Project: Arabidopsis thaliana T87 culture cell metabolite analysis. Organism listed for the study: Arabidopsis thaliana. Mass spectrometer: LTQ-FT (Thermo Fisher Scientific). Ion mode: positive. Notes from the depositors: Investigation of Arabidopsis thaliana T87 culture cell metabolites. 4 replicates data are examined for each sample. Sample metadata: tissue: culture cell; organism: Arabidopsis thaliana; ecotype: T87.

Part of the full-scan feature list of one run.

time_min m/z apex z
49.77 665.469 3.5e3 -
49.79 728.524 1.6e4 -
49.79 267.236 3.4e3 -
49.80 702.508 3.3e4 -
49.80 705.527 1.3e4 -
49.80 223.469 3.2e3 -
49.82 711.539 6.2e3 -
49.82 250.209 5.1e3 -
49.82 352.262 3.0e3 -
49.84 271.188 2.7e4 -
49.84 707.464 2.7e4 -
49.84 752.517 3.8e3 -
49.84 342.741 2.2e3 -
49.85 229.141 4.7e3 -
49.87 685.463 3.5e3 -
49.87 736.498 3.1e3 -
49.88 708.467 1.2e4 -
49.88 711.539 5.2e3 -
49.90 603.336 2.4e4 1
49.90 703.511 1.4e4 -
49.92 271.188 2.3e4 1
49.92 598.381 2.2e4 1
49.92 401.290 1.5e4 -
49.92 664.464 7.2e3 -
49.92 734.483 5.8e3 -
49.92 347.220 5.5e3 -
49.92 603.321 3.1e3 -
49.93 730.540 1.1e4 -
49.93 729.527 6.7e3 -
49.93 598.366 2.8e3 -
49.93 704.501 2.3e3 -
49.95 269.657 2.0e3 -
49.96 249.206 2.0e4 -
49.96 845.523 7.5e3 -
49.96 688.522 1.9e3 -
49.98 840.568 2.3e4 1
49.98 517.338 1.7e4 -
49.98 999.782 1.2e4 -
49.98 534.352 9.7e3 -
49.98 998.770 7.5e3 -
50.04 223.468 3.4e3 -
50.14 296.971 4.6e3 -
50.16 265.016 7.2e3 -
50.31 223.471 4.9e3 -
50.45 574.837 1.2e3 -
51.29 223.470 3.1e2 -
52.33 223.477 2.1e2 -
52.71 223.480 2.4e2 -
53.67 223.480 2.1e2 -
54.38 223.481 2.2e2 -
55.36 223.484 2.7e2 -
